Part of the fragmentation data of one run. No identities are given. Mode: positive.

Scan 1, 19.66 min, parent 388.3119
strong (>30%): 370.2740 371.2828
medium (5-30%): 111.0222 121.1096 170.0116 184.9422 244.1422 248.1338 251.2062 269.1640 289.1265 311.2762 315.1429 320.0208 329.0397 332.2470 343.2538 347.2919 351.2950 353.0880 354.4363 380.0186

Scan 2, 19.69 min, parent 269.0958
strong (>30%): 251.2086
medium (5-30%): 213.0601 233.1906 237.1983
weak (<5%): 135.1362 141.1439 149.1506 151.0636 153.1573 155.0939 169.1512 177.1319 183.2077 199.2047 205.2595 209.1087 215.1863 219.2129 223.0616 227.1913 241.1756 252.1607

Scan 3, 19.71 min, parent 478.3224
strong (>30%): 419.2965 420.2652 460.4106
medium (5-30%): 251.2255 273.0652 337.2718 417.2550 422.4960 423.2407 434.3024 435.3326 461.3000
weak (<5%): 192.9881 239.1113 342.3742 365.2196 418.3129 421.3782 433.3014 447.1479 452.0374 462.2072

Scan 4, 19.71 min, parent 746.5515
strong (>30%): 104.1057 133.0841 184.0706
medium (5-30%): 117.0894 177.1095
weak (<5%): 97.1000 111.1154 124.9981 131.0683 175.0943 185.0749 221.0027 221.1348 434.2451 452.2577 462.2768 478.3239 480.2862 746.5448

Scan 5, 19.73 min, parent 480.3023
strong (>30%): 339.2847 420.2536
medium (5-30%): 104.1058 124.9979 163.0134 164.0166 181.0239 184.0705 251.1818 269.1924 270.1952 287.2029 288.2053 305.2136 419.2494 421.2555
weak (<5%): 252.1855 265.2499 306.2168

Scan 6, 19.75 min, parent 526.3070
strong (>30%): 341.3002 483.2408
medium (5-30%): 106.0484 120.9644 133.0841 164.0058 184.0706 186.0748 194.9995 363.2840 385.2660 465.2303
weak (<5%): 95.0841 104.1059 145.9955 155.0082 177.1096 185.0742 187.0789 354.2955 403.2774 467.2442

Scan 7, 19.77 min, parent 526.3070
strong (>30%): 341.2682 508.2888
medium (5-30%): 421.3083 465.2301 483.2271 509.3715
weak (<5%): 327.2033 342.1081 385.2936 517.8400

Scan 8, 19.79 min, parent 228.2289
strong (>30%): 169.0126 170.0894 186.0059 210.2007 211.2121
medium (5-30%): 87.9899 114.0897 116.1037 126.8506 133.0864 141.0399 145.8940 148.0553 157.0834 166.0818 170.9774 186.9275 192.1667

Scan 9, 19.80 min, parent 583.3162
strong (>30%): 155.0081 219.1709 273.1754 437.1978 498.2494
medium (5-30%): 90.9656 104.1057 120.8515 150.1141 167.9778 184.0703 207.1975 285.9598 316.7119 341.2994 349.8048 471.1144 565.1771

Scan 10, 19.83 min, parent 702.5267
strong (>30%): 133.0841 330.9561
medium (5-30%): 117.0893 177.1094 184.0704 339.2842 390.0288
weak (<5%): 97.0999 111.1155 113.1313 131.0682 135.0991 175.0943 183.2068 221.1349 271.2586 329.9543 360.9665 408.0398 446.0547 463.2014 541.3245

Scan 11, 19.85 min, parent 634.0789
strong (>30%): 114.0535 138.0531 170.0788
medium (5-30%): 110.0586 142.0844 156.0635 184.0706 546.0270 602.0524 634.0779
weak (<5%): 95.0844 97.1001 102.0534 104.1055 109.0999 121.1000 128.0683 133.0841 152.0687 291.2285 518.0330 574.0579

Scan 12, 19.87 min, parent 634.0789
strong (>30%): 170.0184 602.0086
medium (5-30%): 138.0244 546.0776 559.5189 573.9877 575.3235 615.4418 616.4484 617.4625
weak (<5%): 184.0902 242.0473 266.3234 294.2034 361.2561 500.3534 537.1069 543.9180 549.4386 577.9717 587.4793 602.6194

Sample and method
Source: Homo sapiens
Acquired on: LTQ Orbitrap Velos
Study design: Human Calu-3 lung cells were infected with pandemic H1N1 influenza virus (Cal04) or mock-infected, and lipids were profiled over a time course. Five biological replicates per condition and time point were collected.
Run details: time: 7 h; strain: Calu-3; extract: MPLEx chloroform/methanol, organic phase (lipids); treatment: pandemic H1N1 influenza virus (Cal04); method: lipidomics LC-MS/MS, positive mode, C18 column, LTQ Orbitrap Velos; material: cultured lung cells, lipid extract
Project: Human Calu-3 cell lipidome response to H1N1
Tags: omics, lipidomics, H7N9
